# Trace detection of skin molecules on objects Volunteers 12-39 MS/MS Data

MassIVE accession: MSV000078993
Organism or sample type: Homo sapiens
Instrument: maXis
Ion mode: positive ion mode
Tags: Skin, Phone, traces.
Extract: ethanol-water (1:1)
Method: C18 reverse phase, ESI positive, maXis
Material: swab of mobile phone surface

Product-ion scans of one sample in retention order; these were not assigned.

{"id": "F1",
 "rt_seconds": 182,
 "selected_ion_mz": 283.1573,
 "MZ": [85.041, 87.058, 110.026, 123.039, 124.051, 133.099, 144.068, 155.104, 166.089, 189.094, 199.123, 205.123, 207.089, 229.102, 242.151, 246.056, 254.148, 270.124],
 "height": [79.4, 73.5, 86.8, 85.3, 79.4, 73.5, 80.9, 91.2, 86.8, 78.0, 72.1, 79.4, 69.2, 73.5, 70.6, 79.4, 100.0, 73.5]}

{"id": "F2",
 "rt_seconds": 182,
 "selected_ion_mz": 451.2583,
 "MZ": [121.042, 151.037, 177.067, 181.071, 197.046, 203.111, 225.085, 231.066, 271.123, 287.324, 295.874, 339.231, 361.181, 379.178, 407.695, 444.952, 449.123, 449.233],
 "height": [56.9, 96.2, 65.8, 62.0, 70.9, 62.0, 70.9, 58.2, 56.9, 86.1, 62.0, 64.5, 56.9, 98.7, 68.4, 86.1, 100.0, 59.5]}

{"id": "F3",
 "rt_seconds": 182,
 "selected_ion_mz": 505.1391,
 "MZ": [136.089, 160.987, 191.138, 192.040, 202.013, 203.085, 209.156, 211.164, 213.189, 234.085, 258.084, 275.169, 281.125, 291.115, 406.107, 411.091, 474.133, 503.156],
 "height": [72.5, 49.5, 50.6, 48.4, 48.4, 100.0, 97.8, 59.3, 63.7, 52.8, 50.6, 59.3, 54.9, 46.2, 61.6, 50.6, 46.2, 54.9]}

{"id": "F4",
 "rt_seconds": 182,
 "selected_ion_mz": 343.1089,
 "MZ": [85.032, 127.039, 143.104, 145.049, 146.071, 177.087, 181.048, 182.025, 195.100, 199.057, 214.020, 283.142, 297.117, 297.165, 298.016, 305.095, 339.110, 341.206],
 "height": [26.0, 22.0, 27.8, 21.5, 20.6, 33.6, 100.0, 22.0, 23.8, 33.6, 24.7, 26.0, 23.3, 23.3, 21.1, 24.2, 22.0, 23.8]}

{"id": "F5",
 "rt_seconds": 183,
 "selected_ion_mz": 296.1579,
 "MZ": [85.100, 89.073, 106.043, 109.065, 151.084, 158.992, 177.087, 185.055, 188.051, 199.073, 205.097, 210.096, 211.072, 211.101, 239.247, 257.251, 279.178, 290.095],
 "height": [59.8, 59.8, 57.5, 55.2, 63.2, 58.6, 83.9, 57.5, 58.6, 58.6, 62.1, 55.2, 55.2, 57.5, 70.1, 96.6, 100.0, 65.5]}

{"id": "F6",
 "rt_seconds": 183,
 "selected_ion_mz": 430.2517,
 "MZ": [123.114, 159.060, 176.120, 191.099, 201.166, 216.121, 217.121, 219.127, 230.148, 242.151, 248.091, 256.130, 301.172, 373.115, 374.137, 389.175, 401.284, 422.336],
 "height": [40.9, 42.1, 25.8, 25.8, 29.6, 100.0, 47.8, 27.7, 30.8, 27.7, 25.8, 34.6, 32.7, 33.3, 27.1, 27.7, 27.7, 34.6]}

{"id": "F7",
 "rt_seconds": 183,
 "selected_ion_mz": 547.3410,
 "MZ": [89.062, 111.977, 129.049, 133.082, 137.058, 228.095, 285.134, 291.119, 301.027, 304.144, 307.145, 327.202, 358.100, 372.044, 372.098, 409.673, 526.998, 545.206],
 "height": [59.4, 57.3, 51.1, 100.0, 62.5, 52.1, 57.3, 70.9, 58.4, 54.2, 91.7, 54.2, 57.3, 67.7, 56.3, 54.2, 52.1, 62.5]}

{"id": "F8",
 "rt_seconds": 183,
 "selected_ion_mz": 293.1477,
 "MZ": [121.029, 149.057, 155.102, 156.059, 161.062, 181.047, 183.080, 215.142, 217.074, 229.069, 231.069, 246.109, 251.115, 255.182, 271.123, 273.134, 289.049, 291.124],
 "height": [64.7, 54.5, 69.3, 61.4, 54.5, 69.3, 61.4, 51.1, 58.0, 60.2, 65.9, 53.4, 54.5, 51.1, 69.3, 62.5, 62.5, 100.0]}

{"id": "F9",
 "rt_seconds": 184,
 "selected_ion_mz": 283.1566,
 "MZ": [115.057, 123.042, 125.059, 141.091, 166.088, 175.071, 177.113, 181.047, 182.043, 182.153, 186.185, 197.133, 207.138, 225.287, 237.933, 251.123, 265.147, 281.128],
 "height": [100.0, 77.3, 86.8, 83.0, 100.0, 92.4, 88.6, 96.2, 84.9, 98.1, 94.3, 84.9, 88.6, 98.1, 75.4, 98.1, 94.3, 86.8]}

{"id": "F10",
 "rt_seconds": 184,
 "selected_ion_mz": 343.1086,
 "MZ": [97.028, 110.066, 122.039, 130.125, 165.098, 181.049, 189.053, 247.065, 253.103, 259.085, 259.124, 267.094, 295.128, 297.097, 301.121, 304.113, 319.140, 341.195],
 "height": [21.5, 20.7, 20.7, 27.2, 26.8, 100.0, 25.2, 22.4, 20.3, 23.2, 21.5, 21.1, 31.7, 21.1, 21.5, 21.5, 21.5, 22.4]}

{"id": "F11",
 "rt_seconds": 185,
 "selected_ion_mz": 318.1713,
 "MZ": [125.059, 126.088, 155.089, 176.085, 177.050, 181.063, 193.999, 198.963, 210.085, 229.048, 238.089, 242.086, 257.934, 259.002, 269.031, 278.248, 307.678, 316.156],
 "height": [71.2, 69.7, 71.2, 81.8, 97.0, 83.3, 83.3, 74.2, 81.8, 80.3, 65.1, 59.1, 90.9, 60.6, 69.7, 98.4, 100.0, 90.9]}

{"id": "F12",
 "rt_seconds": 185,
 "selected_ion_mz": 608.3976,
 "MZ": [85.966, 89.058, 133.086, 177.109, 181.054, 225.051, 257.076, 261.080, 307.148, 338.140, 339.982, 353.254, 355.176, 383.208, 451.330, 591.359, 592.366, 605.217],
 "height": [27.6, 44.8, 100.0, 28.7, 28.7, 32.8, 41.2, 29.2, 31.3, 27.1, 29.2, 27.6, 27.6, 28.1, 37.0, 55.2, 39.1, 43.8]}
